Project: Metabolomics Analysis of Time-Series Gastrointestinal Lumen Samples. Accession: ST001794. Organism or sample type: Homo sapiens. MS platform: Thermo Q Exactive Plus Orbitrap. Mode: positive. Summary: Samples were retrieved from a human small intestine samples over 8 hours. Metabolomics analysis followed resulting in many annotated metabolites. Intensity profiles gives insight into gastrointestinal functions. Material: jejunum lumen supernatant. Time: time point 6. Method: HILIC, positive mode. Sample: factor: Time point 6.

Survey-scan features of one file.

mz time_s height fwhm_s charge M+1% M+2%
122.097 589 7.4e5 21 - - -
286.141 589 6.4e5 2 - - -
627.337 589 1.7e5 5 2 68 -
198.177 589 1.7e5 3 - - -
75.100 589 1.0e6 3 - - -
360.151 589 8.7e5 3 1 12 -
388.183 589 3.8e5 2 - - -
675.863 589 2.8e5 3 2 74 -
343.125 589 2.5e5 2 - - -
707.224 589 2.4e5 2 - - -
74.093 589 1.6e5 3 - - -
115.123 590 7.2e5 4 - - -
145.955 590 2.7e5 6 - - -
143.959 590 7.5e5 6 - - -
139.988 590 4.5e5 6 - - -
116.972 590 3.7e5 5 - - -
140.996 590 3.5e5 3 1 10 33
248.161 590 2.9e5 5 - - -
161.970 590 2.6e5 5 - - -
142.004 590 2.3e5 12 - - -
118.968 590 1.7e5 3 - - -
214.113 590 1.7e5 13 - - -
117.980 590 1.6e5 4 - - -
98.962 590 1.6e5 5 - - -
184.986 591 1.7e6 6 1 5 43
102.128 591 1.6e6 8 - - -
61.040 591 2.6e5 47 - - -
248.089 591 3.4e5 3 - - -
141.984 591 1.9e5 5 - - -
214.031 592 5.8e5 7 1 8 -
118.087 592 2.3e6 2 - - -
75.100 592 1.0e6 2 - - -
214.145 592 5.3e5 4 - - -
60.045 593 6.3e5 7 - - -
102.128 594 1.5e6 2 - - -
122.097 594 7.1e5 6 - - -
443.237 594 1.7e5 3 - - -
74.100 594 1.9e5 2 - - -
232.141 595 1.6e6 4 1 7 -
116.107 595 7.1e5 4 - - -
304.163 595 7.1e5 4 1 14 -
204.135 595 7.1e5 4 1 6 -
243.109 595 2.4e5 3 - - -
357.057 595 9.3e5 3 1 12 -
279.156 595 6.9e5 3 1 13 -
276.156 595 5.4e5 3 1 17 -
380.133 595 4.9e5 2 - - -
319.162 595 4.3e5 3 - - -
408.235 595 2.5e5 3 - - -
270.120 595 1.9e5 4 - - -
379.039 595 1.7e5 3 - - -
262.152 595 1.6e6 5 1 11 -
275.172 595 9.3e5 3 1 11 -
251.161 595 6.6e5 7 - - -
303.179 596 6.7e5 4 1 12 -
214.148 596 6.5e5 19 - - -
262.141 596 3.6e5 7 - - -
271.104 596 2.0e5 3 - - -
290.147 596 1.5e6 6 1 12 -
289.163 596 8.2e5 3 - - -
114.092 596 5.1e5 5 - - -
90.092 597 2.2e6 3 - - -
115.123 597 7.5e5 45 - - -
88.112 597 6.7e5 16 - - -
431.386 597 1.6e5 14 - - -
116.107 598 7.8e5 13 - - -
118.065 598 2.1e6 7 - - -
111.092 598 1.8e6 7 - - -
234.145 598 5.2e5 3 - - -
261.157 599 7.0e5 5 1 11 -
406.220 599 5.9e5 5 1 22 -
142.004 599 2.0e5 5 - - -
60.045 600 7.5e5 12 - - -
83.061 600 5.9e5 9 1 4 -
214.035 600 5.5e5 3 - - -
608.317 600 3.6e5 2 - - -
198.177 600 1.8e5 9 - - -
386.094 600 1.9e5 6 - - -
102.128 601 1.5e6 5 - - -
527.160 601 9.7e5 4 1 20 -
522.205 601 6.6e5 3 1 20 -
245.057 601 5.4e5 4 - - -
105.045 601 2.4e5 54 - - -
214.068 601 2.4e5 10 - - -
291.167 601 1.8e5 3 - - -
601.197 601 1.1e6 2 1 27 -
90.092 602 2.3e6 2 - - -
118.065 602 2.0e6 7 - - -
135.102 602 5.6e5 111 - - -
228.197 603 1.8e5 28 - - -
111.092 603 1.7e6 29 - - -
142.939 603 1.9e5 3 - - -
295.114 604 2.4e5 2 - - -
83.061 604 5.3e5 3 - - -
494.813 604 1.7e5 30 - - -
331.149 605 2.7e5 5 - - -
128.020 606 1.0e6 1 - - -
75.100 606 9.5e5 2 - - -
689.213 606 5.7e5 2 - - -
214.109 606 2.8e5 13 - - -
102.128 606 1.5e6 5 - - -
139.123 606 1.3e6 17 - - -
684.258 606 6.5e5 2 1 23 -
214.149 606 6.4e5 9 - - -
169.046 607 5.9e5 4 1 5 16
82.014 607 2.3e5 3 - - -
142.004 607 2.1e5 10 - - -
152.036 607 6.0e5 4 1 13 -
111.010 607 5.5e5 4 - - -
129.020 607 4.8e5 4 - - -
265.016 607 3.5e5 4 1 14 23
82.537 607 2.8e5 3 - - -
242.001 607 2.6e5 4 - - -
146.030 607 2.2e5 4 - - -
83.061 608 5.3e5 17 - - -
118.065 610 2.1e6 4 - - -
114.092 610 5.2e5 26 - - -
116.107 610 7.2e5 41 - - -
88.112 610 6.3e5 3 - - -
689.213 610 2.1e5 2 - - -
213.229 610 1.6e5 3 - - -
214.957 610 1.6e5 4 - - -
102.128 611 1.5e6 5 - - -
152.036 612 2.5e5 2 - - -
95.049 612 6.2e5 5 - - -
88.112 613 6.4e5 4 - - -
142.004 613 2.1e5 12 - - -
75.100 614 1.0e6 2 - - -
214.145 614 5.4e5 8 - - -
214.032 615 7.3e5 24 1 6 -
74.100 615 1.8e5 2 - - -
198.177 616 1.7e5 8 - - -
75.100 618 1.1e6 3 - - -
388.110 618 3.0e5 3 - - -
214.148 619 7.1e5 28 - - -
88.112 620 6.6e5 6 - - -
125.987 620 6.1e5 10 - - -
117.139 620 2.3e5 84 - - -
684.258 620 1.9e5 3 - - -
84.960 622 7.4e5 12 - - -
88.112 622 6.5e5 2 - - -
214.030 622 6.4e5 7 - - -
846.311 622 2.1e5 2 - - -
118.065 623 2.3e6 10 - - -
60.045 623 7.6e5 3 - - -
88.112 624 6.5e5 2 - - -
214.144 624 3.9e5 4 - - -
84.960 624 9.1e5 2 - - -
60.045 624 7.5e5 3 - - -
95.049 625 6.8e5 12 - - -
139.123 626 1.1e6 8 - - -
198.177 626 1.6e5 3 - - -
83.061 627 4.8e5 13 - - -
102.128 627 1.7e6 16 - - -
75.100 627 9.5e5 6 - - -
214.150 627 5.0e5 7 - - -
214.918 627 4.1e5 14 - - -
255.945 628 4.1e5 9 - - -
185.024 628 2.7e5 12 - - -
126.990 628 1.8e5 17 - - -
73.084 629 2.4e5 12 - - -
167.013 629 2.2e6 21 - - -
143.997 629 1.3e6 19 1 3 -
273.956 629 2.4e5 10 - - -
99.531 629 2.3e5 3 - - -
300.917 629 1.7e5 9 - - -
122.097 630 6.9e5 5 1 14 -
102.971 630 2.0e5 12 - - -
88.953 630 1.7e5 12 - - -
111.092 630 1.3e6 8 - - -
88.112 630 7.1e5 11 - - -
232.929 630 2.9e5 16 - - -
114.092 631 5.3e5 27 - - -
142.004 631 2.2e5 14 - - -
118.087 631 2.1e6 3 - - -
61.040 631 3.3e5 39 - - -
271.917 631 2.0e5 36 - - -
214.116 631 1.9e5 10 - - -
282.906 631 2.0e5 17 - - -
102.128 632 1.5e6 8 - - -
75.100 632 9.7e5 13 - - -
118.065 632 2.0e6 1 - - -
152.948 632 1.6e5 20 - - -
61.040 633 3.2e5 6 - - -
101.079 633 4.9e5 36 - - -
200.074 633 1.8e5 10 - - -
60.045 634 7.6e5 7 - - -
118.066 635 1.6e6 2 - - -
214.068 635 2.0e5 11 - - -
77.039 635 1.9e6 38 1 10 -
139.123 636 1.1e6 8 - - -
97.969 637 2.2e5 12 - - -
118.065 637 2.0e6 4 - - -
122.097 638 7.4e5 7 - - -
74.094 638 1.6e5 4 - - -
88.112 639 6.4e5 4 - - -
198.190 639 2.0e5 3 - - -
102.128 640 1.5e6 7 - - -
139.123 640 9.7e5 3 - - -
213.228 640 1.6e5 3 - - -
214.957 640 1.6e5 3 - - -
111.092 641 1.3e6 3 - - -
158.030 641 1.6e5 5 - - -
77.039 642 1.9e6 11 - - -
60.045 642 7.9e5 11 - - -
88.112 642 6.5e5 3 - - -
142.997 643 1.9e5 53 - - -
214.113 643 1.8e5 20 - - -
135.102 643 4.8e5 6 - - -
102.128 644 1.5e6 4 - - -
83.061 644 4.5e5 15 - - -
78.042 644 1.6e5 13 - - -
102.128 646 1.5e6 3 - - -
111.092 647 1.2e6 5 - - -
214.144 647 4.8e5 10 - - -
198.177 647 2.0e5 29 - - -
118.065 648 2.1e6 17 - - -
73.084 649 2.9e5 19 - - -
111.092 650 1.3e6 6 - - -
61.040 650 4.1e5 7 - - -
214.148 650 7.9e5 18 - - -
122.097 650 7.1e5 15 - - -
214.064 651 1.6e5 11 - - -
61.040 651 4.3e5 2 - - -
142.004 651 2.5e5 46 - - -
75.100 652 9.0e5 7 - - -
74.099 652 2.0e5 8 - - -
113.964 653 3.4e5 36 - - -
214.037 653 1.7e5 2 - - -
111.092 653 1.2e6 4 - - -
60.045 653 7.7e5 5 - - -
214.031 654 6.2e5 3 - - -
83.061 655 3.6e5 21 - - -
139.123 656 9.4e5 5 - - -
61.040 656 5.2e5 4 - - -
77.039 656 2.0e6 16 1 8 -
122.097 657 6.7e5 3 - - -
143.997 657 5.5e5 31 - - -
113.108 657 2.3e6 3 - - -
60.045 657 8.7e5 1 - - -
214.075 657 5.5e5 97 - - -
60.045 658 8.2e5 7 - - -
125.987 659 2.1e6 13 - - -
84.960 661 2.1e6 2 - - -
214.145 661 6.0e5 5 - - -
118.065 662 1.8e6 2 - - -
139.123 662 9.7e5 11 - - -
214.149 663 7.5e5 20 - - -
61.040 663 4.1e5 8 - - -
214.081 664 1.3e6 28 - - -
122.097 664 6.2e5 8 - - -
214.030 664 5.4e5 8 - - -
214.071 664 3.4e5 11 - - -
214.037 664 2.8e5 6 - - -
88.112 665 6.8e5 16 - - -
214.116 665 1.6e5 3 - - -
60.045 666 7.8e5 3 - - -
141.959 666 1.7e6 43 - - -
91.095 666 2.5e5 38 - - -
77.038 666 2.0e5 34 - - -
84.960 667 2.0e6 2 - - -
214.145 667 5.9e5 5 - - -
111.092 667 1.1e6 2 1 8 -
214.152 667 2.6e5 2 - - -
88.112 668 6.8e5 3 - - -
102.128 668 1.6e6 28 - - -
214.068 670 2.2e5 38 - - -
125.987 670 1.5e6 4 - - -
75.100 671 9.6e5 4 - - -
122.097 672 6.5e5 12 - - -
61.040 672 5.2e5 9 - - -
214.030 673 6.4e5 6 - - -
77.039 674 2.0e6 9 - - -
214.102 674 1.4e6 240 - - -
111.092 674 1.2e6 3 - - -
139.123 674 8.5e5 4 - - -
88.112 674 7.0e5 1 - - -
60.045 674 7.8e5 3 - - -
83.061 675 3.5e5 17 - - -
214.147 675 7.6e5 8 - - -
214.034 676 7.7e5 47 - - -
111.092 676 1.1e6 5 - - -
214.113 676 1.8e5 4 - - -
95.049 677 8.0e5 50 - - -
78.042 677 1.6e5 7 - - -
60.045 677 7.5e5 2 - - -
88.112 677 7.0e5 3 - - -
102.128 678 1.6e6 5 - - -
214.030 678 6.0e5 3 - - -
60.045 679 8.6e5 4 - - -
214.036 680 3.9e5 5 - - -
142.004 682 2.2e5 3 - - -
118.066 682 1.5e6 3 - - -
60.045 682 8.5e5 3 - - -
214.064 682 1.6e5 5 - - -
74.094 683 1.7e5 4 - - -
75.100 683 1.1e6 1 - - -
115.123 683 5.5e5 10 - - -
141.959 684 2.1e6 18 1 2 -
84.960 684 1.7e6 9 - - -
102.128 684 1.6e6 8 - - -
111.092 684 1.2e6 4 - - -
77.039 685 2.1e6 14 1 8 -
214.116 685 1.8e5 4 - - -
139.123 685 9.1e5 28 - - -
214.145 685 6.2e5 11 - - -
111.092 686 1.0e6 3 - - -
60.045 687 8.3e5 7 - - -
214.068 687 2.0e5 5 - - -
95.049 688 8.4e5 12 - - -
142.004 688 2.1e5 7 - - -
122.097 690 6.4e5 19 - - -
111.092 690 1.1e6 5 - - -
61.040 690 4.9e5 19 - - -
73.084 690 3.5e5 93 - - -
214.957 690 1.5e5 6 - - -
303.885 691 1.7e5 57 - - -
214.147 691 7.4e5 22 - - -
214.036 691 5.2e5 17 - - -
84.960 692 1.4e6 10 - - -
214.030 692 5.6e5 5 - - -
102.128 693 1.6e6 7 - - -
84.960 694 1.4e6 3 - - -
60.045 694 8.4e5 3 - - -
111.092 695 1.1e6 8 - - -
102.128 695 1.6e6 6 - - -
95.049 696 8.3e5 4 - - -
78.042 696 1.6e5 9 - - -
158.962 697 4.7e5 83 - - -
77.039 698 2.1e6 11 - - -
88.112 698 7.2e5 11 1 4 -
213.228 698 2.0e5 4 - - -
214.958 698 1.8e5 4 - - -
60.045 698 8.6e5 4 - - -
83.061 698 3.1e5 10 - - -
214.144 699 5.7e5 3 - - -
113.964 699 4.5e5 39 - - -
142.997 699 1.7e5 32 - - -
60.045 700 8.2e5 2 - - -
159.970 701 6.8e5 102 - - -
242.983 701 2.1e5 33 - - -
60.045 702 8.8e5 8 - - -
95.049 702 8.9e5 5 - - -
141.959 703 2.1e6 23 - - -
102.128 704 1.8e6 8 - - -
259.148 705 1.9e6 196 - - -
198.177 705 2.0e5 5 - - -
182.986 706 1.5e6 110 - - -
113.964 706 4.3e5 31 - - -
118.065 706 1.7e6 4 - - -
84.960 706 1.1e6 2 - - -
95.049 706 8.0e5 3 - - -
214.109 707 2.9e5 11 - - -
88.112 707 7.1e5 8 - - -
260.152 707 3.1e5 52 - - -
214.035 708 6.1e5 7 - - -
78.042 708 1.8e5 20 - - -
88.112 708 7.7e5 3 - - -
214.145 709 4.9e5 5 - - -
158.003 709 1.9e5 24 - - -
75.100 710 9.4e5 1 - - -
214.147 710 7.3e5 13 - - -
214.068 710 2.2e5 12 - - -
214.030 711 4.8e5 3 - - -
214.033 711 7.5e5 35 - - -
77.039 711 2.0e6 10 - - -
84.960 711 9.8e5 2 - - -
97.969 711 3.5e5 87 - - -
105.045 711 2.3e5 57 - - -
141.959 712 1.8e6 13 - - -
111.092 712 1.1e6 3 - - -
88.112 712 7.6e5 18 - - -
115.123 712 6.0e5 35 - - -
60.045 713 8.5e5 6 - - -
61.040 713 6.2e5 52 - - -
122.097 713 7.1e5 14 - - -
144.983 715 9.1e5 75 1 4 -
60.045 717 9.3e5 11 - - -
118.066 718 1.4e6 2 - - -
77.039 718 1.9e6 16 - - -
214.106 719 6.0e5 210 - - -
214.030 719 4.7e5 4 - - -
214.036 719 4.6e5 4 - - -
102.128 719 1.8e6 17 - - -
96.081 719 3.0e5 98 - - -
122.097 720 7.7e5 8 - - -
111.092 721 1.1e6 3 - - -
78.042 721 1.6e5 10 - - -
198.177 722 2.1e5 3 - - -
74.085 722 1.8e5 5 - - -
118.065 722 2.0e6 4 - - -
139.123 722 9.9e5 18 - - -
214.068 722 2.0e5 5 - - -
102.128 723 1.7e6 3 - - -
75.100 724 1.0e6 3 - - -
116.107 724 6.5e5 76 - - -
139.123 725 1.0e6 3 - - -
75.100 725 1.0e6 3 - - -
122.097 725 7.8e5 3 - - -
214.149 726 7.1e5 11 - - -
